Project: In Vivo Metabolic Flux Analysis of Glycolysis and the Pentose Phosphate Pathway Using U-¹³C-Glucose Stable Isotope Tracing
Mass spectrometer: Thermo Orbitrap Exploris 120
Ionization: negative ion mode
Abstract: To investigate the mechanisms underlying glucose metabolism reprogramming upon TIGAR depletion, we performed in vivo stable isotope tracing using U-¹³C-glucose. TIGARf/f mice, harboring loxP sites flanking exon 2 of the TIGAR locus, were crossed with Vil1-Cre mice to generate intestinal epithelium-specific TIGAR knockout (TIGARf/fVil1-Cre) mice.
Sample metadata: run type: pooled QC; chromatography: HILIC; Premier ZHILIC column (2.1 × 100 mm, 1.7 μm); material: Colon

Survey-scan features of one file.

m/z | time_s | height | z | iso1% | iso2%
115.0037 | 459 | 2.1e5 | - | - | -
96.9696 | 459 | 1.5e5 | - | - | -
116.9724 | 460 | 2.0e5 | - | - | -
203.0231 | 460 | 3.0e5 | - | - | -
116.9724 | 461 | 2.2e5 | - | - | -
117.9287 | 462 | 3.5e5 | - | - | -
120.0316 | 464 | 3.0e5 | - | - | -
85.0043 | 467 | 2.3e5 | - | - | -
202.0260 | 467 | 2.4e5 | 1 | 23 | -
116.9724 | 468 | 2.1e5 | - | - | -
115.0037 | 468 | 1.7e5 | - | - | -
114.9346 | 468 | 1.6e5 | - | - | -
283.0286 | 469 | 2.5e5 | - | - | -
338.9886 | 469 | 8.8e5 | 1 | 8 | -
154.9473 | 470 | 1.1e6 | - | - | -
73.0295 | 470 | 1.6e5 | - | - | -
360.9706 | 471 | 3.3e5 | - | - | -
376.9446 | 472 | 1.7e5 | - | - | -
115.0037 | 473 | 1.4e5 | - | - | -
117.9287 | 474 | 3.4e5 | - | - | -
120.0316 | 474 | 3.3e5 | - | - | -
141.0169 | 474 | 9.0e5 | - | - | -
112.0516 | 475 | 3.2e5 | - | - | -
116.9724 | 477 | 2.3e5 | - | - | -
85.0043 | 477 | 2.1e5 | - | - | -
117.9287 | 480 | 3.4e5 | - | - | -
85.0043 | 481 | 2.4e5 | - | - | -
89.0244 | 481 | 2.6e5 | - | - | -
120.0316 | 482 | 3.1e5 | - | - | -
112.0516 | 483 | 3.2e5 | 1 | 7 | -
116.9725 | 484 | 2.6e5 | - | - | -
141.0169 | 485 | 9.0e5 | - | - | -
112.0516 | 487 | 3.2e5 | - | - | -
116.9724 | 487 | 2.4e5 | - | - | -
73.0295 | 487 | 1.8e5 | - | - | -
141.0169 | 489 | 8.5e5 | - | - | -
120.0315 | 490 | 3.1e5 | - | - | -
89.0244 | 493 | 2.4e5 | - | - | -
119.9470 | 493 | 1.3e5 | - | - | -
117.9287 | 493 | 3.5e5 | - | - | -
116.9725 | 495 | 2.7e5 | - | - | -
119.9470 | 497 | 1.5e5 | - | - | -
116.9725 | 497 | 2.5e5 | - | - | -
120.0316 | 502 | 3.3e5 | - | - | -
236.9922 | 503 | 4.2e5 | - | - | -
117.9287 | 504 | 3.2e5 | - | - | -
143.9914 | 506 | 1.7e5 | - | - | -
116.9725 | 509 | 2.5e5 | - | - | -
85.0043 | 510 | 3.0e5 | - | - | -
73.0295 | 513 | 1.8e5 | - | - | -
89.0244 | 515 | 2.0e5 | - | - | -
120.0316 | 516 | 3.4e5 | - | - | -
85.0043 | 520 | 2.2e5 | - | - | -
119.9470 | 520 | 2.0e5 | - | - | -
141.0169 | 522 | 6.0e5 | - | - | -
298.1296 | 523 | 1.7e5 | - | - | -
92.9280 | 525 | 1.4e5 | - | - | -
112.0516 | 526 | 3.5e5 | - | - | -
85.0043 | 528 | 2.6e5 | - | - | -
73.0295 | 534 | 2.0e5 | - | - | -
112.9862 | 534 | 1.3e5 | - | - | -
119.9474 | 535 | 2.0e5 | - | - | -
141.0169 | 536 | 4.8e5 | - | - | -
85.0295 | 537 | 1.3e5 | - | - | -
94.9805 | 539 | 1.5e5 | - | - | -
112.0516 | 540 | 3.1e5 | - | - | -
73.0295 | 540 | 1.9e5 | - | - | -
85.0043 | 541 | 2.9e5 | - | - | -
94.9806 | 541 | 1.5e5 | - | - | -
85.0295 | 541 | 1.5e5 | - | - | -
89.0244 | 544 | 1.7e5 | - | - | -
265.1479 | 544 | 3.0e5 | - | - | -
73.0295 | 545 | 2.2e5 | - | - | -
93.0206 | 546 | 1.7e5 | - | - | -
85.0295 | 546 | 1.5e5 | - | - | -
117.9287 | 547 | 3.0e5 | - | - | -
85.0043 | 548 | 3.9e5 | - | - | -
112.0516 | 549 | 3.0e5 | - | - | -
119.9470 | 549 | 2.4e5 | - | - | -
384.9714 | 550 | 4.0e5 | - | - | -
253.1445 | 551 | 1.9e5 | - | - | -
119.0170 | 552 | 1.7e5 | - | - | -
94.9806 | 553 | 2.0e5 | - | - | -
253.2173 | 553 | 2.2e5 | - | - | -
270.1347 | 553 | 2.1e5 | - | - | -
141.0169 | 558 | 4.2e5 | - | - | -
227.2016 | 558 | 1.5e5 | - | - | -
119.9470 | 558 | 2.4e5 | - | - | -
93.0206 | 559 | 1.8e5 | - | - | -
85.0043 | 560 | 2.8e5 | - | - | -
168.9893 | 561 | 5.5e5 | - | - | -
141.0169 | 561 | 4.2e5 | - | - | -
101.0608 | 561 | 1.4e5 | - | - | -
73.0295 | 562 | 2.1e5 | - | - | -
112.0516 | 563 | 3.0e5 | - | - | -
256.2363 | 563 | 2.5e5 | - | - | -
94.9806 | 563 | 2.1e5 | - | - | -
255.2329 | 564 | 1.3e6 | - | - | -
85.0042 | 565 | 2.5e5 | - | - | -
269.2486 | 565 | 1.3e5 | - | - | -
